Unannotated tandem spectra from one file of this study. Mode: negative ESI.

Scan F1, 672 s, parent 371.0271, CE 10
1. {218.9815, 123}
2. {235.9254, 91}
3. {259.0129, 117}
4. {279.9699, 67}
5. {303.0389, 999}
6. {304.0424, 75}
7. {371.0265, 205}

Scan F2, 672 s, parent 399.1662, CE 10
1. {174.9553, 5}
2. {193.0347, 32}
3. {231.0179, 7}
4. {263.0078, 18}
5. {330.8387, 12}
6. {330.9952, 29}
7. {352.9256, 18}
8. {399.1654, 999}

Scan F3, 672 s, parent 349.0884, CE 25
1. {129.0559, 999}
2. {130.0589, 58}
3. {169.0483, 164}
4. {197.0431, 79}
5. {218.9513, 44}
6. {219.8454, 41}
7. {219.9592, 57}
8. {220.9672, 71}
9. {281.1006, 283}

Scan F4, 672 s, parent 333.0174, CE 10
1. {112.9850, 124}
2. {129.0550, 117}
3. {197.0423, 999}
4. {198.0456, 51}
5. {265.0294, 109}

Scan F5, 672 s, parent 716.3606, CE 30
1. {127.0508, 50}
2. {128.0350, 73}
3. {277.0803, 47}
4. {360.1536, 999}
5. {361.1573, 91}
6. {378.1642, 225}
7. {716.3596, 269}

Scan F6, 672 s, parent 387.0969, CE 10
1. {129.0549, 14}
2. {166.9230, 5}
3. {174.9551, 6}
4. {188.9483, 14}
5. {229.9874, 6}
6. {232.0252, 8}
7. {235.9253, 8}
8. {250.9806, 11}
9. {257.0336, 21}
10. {259.0123, 11}
11. {273.0060, 8}
12. {273.9770, 14}
13. {275.0440, 27}
14. {318.0037, 7}
15. {318.9059, 11}
16. {318.9685, 16}
17. {319.0067, 7}
18. {319.9828, 22}
19. {340.9933, 17}
20. {387.0962, 999}

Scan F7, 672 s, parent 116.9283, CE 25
1. {71.0500, 31}
2. {99.9255, 341}
3. {116.9282, 999}

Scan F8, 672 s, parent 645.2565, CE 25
1. {128.0346, 47}
2. {238.0830, 154}
3. {256.0932, 57}
4. {257.0598, 116}
5. {274.0867, 108}
6. {304.9130, 65}
7. {369.1775, 999}
8. {370.1807, 87}
9. {514.1602, 56}
10. {554.2337, 43}
11. {581.2561, 109}
12. {645.2554, 200}

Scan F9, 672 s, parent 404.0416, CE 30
1. {129.0557, 115}
2. {146.9609, 44}
3. {185.9986, 62}
4. {187.0062, 999}
5. {188.0094, 51}
6. {228.9804, 67}
7. {230.9961, 103}
8. {274.9860, 77}

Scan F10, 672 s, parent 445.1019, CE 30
1. {86.9386, 244}
2. {114.9334, 253}
3. {129.0557, 999}
4. {130.0589, 60}
5. {157.0116, 40}
6. {162.9479, 42}
7. {170.9961, 44}
8. {184.8765, 45}
9. {184.9752, 40}
10. {186.8734, 64}
11. {186.9910, 127}
12. {210.9657, 41}
13. {212.9814, 697}
14. {213.9778, 456}
15. {214.9859, 501}
16. {229.9194, 93}
17. {231.9674, 50}
18. {241.0691, 80}
19. {293.0112, 41}
20. {315.0376, 159}

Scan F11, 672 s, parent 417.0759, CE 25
1. {112.9855, 44}
2. {129.0556, 999}
3. {130.0589, 51}
4. {169.0480, 109}
5. {171.0436, 45}
6. {197.0429, 336}
7. {281.1004, 601}
8. {282.1039, 63}
9. {302.9347, 58}
10. {320.9449, 66}
11. {329.0347, 42}

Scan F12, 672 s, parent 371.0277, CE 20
1. {129.0557, 43}
2. {145.9307, 58}
3. {172.9767, 193}
4. {190.9872, 80}
5. {218.9820, 210}
6. {259.0135, 165}
7. {303.0395, 999}
8. {304.0428, 85}

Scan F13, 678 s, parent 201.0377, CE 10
1. {89.0240, 999}
2. {201.0375, 760}

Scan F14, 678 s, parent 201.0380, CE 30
1. {89.0242, 999}

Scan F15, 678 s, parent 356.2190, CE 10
1. {88.9875, 38}
2. {175.0237, 6}
3. {225.8972, 12}
4. {284.9207, 35}
5. {287.8710, 22}
6. {288.9358, 25}
7. {312.8401, 29}
8. {356.2183, 999}

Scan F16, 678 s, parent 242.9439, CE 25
1. {146.9612, 999}
2. {174.9561, 738}

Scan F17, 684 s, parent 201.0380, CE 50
1. {89.0242, 999}

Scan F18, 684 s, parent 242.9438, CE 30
1. {118.9664, 57}
2. {146.9612, 999}
3. {174.9561, 241}

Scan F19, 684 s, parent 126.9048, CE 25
1. {83.9306, 9}
2. {126.9047, 999}

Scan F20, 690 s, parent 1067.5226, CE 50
1. {88.0419, 174}
2. {127.0528, 999}
3. {128.0368, 688}
4. {145.0629, 117}
5. {153.0793, 119}
6. {167.0836, 109}
7. {180.1044, 171}
8. {209.1055, 115}
9. {220.1101, 183}
10. {223.1103, 355}
11. {224.1411, 91}
12. {226.1032, 195}
13. {238.1207, 141}
14. {240.1361, 97}
15. {241.0666, 288}
16. {241.1316, 227}
17. {255.1474, 221}
18. {258.0931, 127}
19. {268.1251, 347}
20. {282.1220, 115}
21. {283.1538, 266}
22. {307.1058, 87}
23. {324.1329, 180}
24. {354.1616, 185}
25. {372.1716, 231}
26. {396.1834, 91}
27. {414.1936, 356}
28. {522.3047, 92}

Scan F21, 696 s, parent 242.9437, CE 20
1. {146.9612, 387}
2. {174.9561, 999}

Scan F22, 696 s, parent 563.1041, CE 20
1. {259.0135, 279}
2. {343.0709, 999}
3. {344.0740, 105}
4. {411.0584, 137}
5. {411.1500, 40}
6. {427.1281, 316}
7. {428.1319, 41}
8. {495.1150, 72}

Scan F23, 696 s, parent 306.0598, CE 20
1. {102.9564, 102}
2. {150.0557, 89}
3. {174.9556, 61}
4. {175.9591, 47}
5. {194.0455, 999}
6. {195.0490, 72}
7. {216.0275, 739}
8. {217.0312, 50}

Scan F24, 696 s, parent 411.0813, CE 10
1. {194.0452, 188}
2. {195.0486, 15}
3. {216.0272, 119}
4. {217.0307, 9}
5. {411.0805, 999}

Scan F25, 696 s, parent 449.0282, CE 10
1. {358.9699, 8}
2. {381.9562, 5}
3. {449.0273, 999}

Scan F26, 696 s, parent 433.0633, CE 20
1. {194.0452, 314}
2. {216.0271, 999}
3. {217.0307, 79}
4. {322.0240, 54}
5. {433.0627, 259}

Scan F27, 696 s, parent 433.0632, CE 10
1. {174.9554, 34}
2. {194.0452, 23}
3. {216.0272, 64}
4. {217.0305, 5}
5. {235.9252, 6}
6. {238.0096, 22}
7. {322.0242, 10}
8. {365.8872, 12}
9. {433.0625, 999}

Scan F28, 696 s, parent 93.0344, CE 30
1. {65.0394, 47}
2. {93.0343, 999}

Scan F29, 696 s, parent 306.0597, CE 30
1. {93.0343, 56}
2. {102.9565, 147}
3. {146.9608, 64}
4. {150.0557, 859}
5. {151.0590, 52}
6. {172.0375, 57}
7. {174.9557, 62}
8. {175.9591, 48}
9. {194.0455, 999}
10. {195.0490, 66}
11. {198.0169, 145}
12. {216.0275, 782}
13. {217.0311, 56}
14. {238.0098, 41}
15. {247.9649, 40}

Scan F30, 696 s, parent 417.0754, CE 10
1. {129.0550, 82}
2. {197.0424, 727}
3. {198.0457, 42}
4. {265.0299, 90}
5. {281.0999, 999}
6. {282.1034, 108}
7. {348.9396, 91}
8. {349.0875, 116}
9. {417.0746, 173}

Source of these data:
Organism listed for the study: Homo sapiens
Project: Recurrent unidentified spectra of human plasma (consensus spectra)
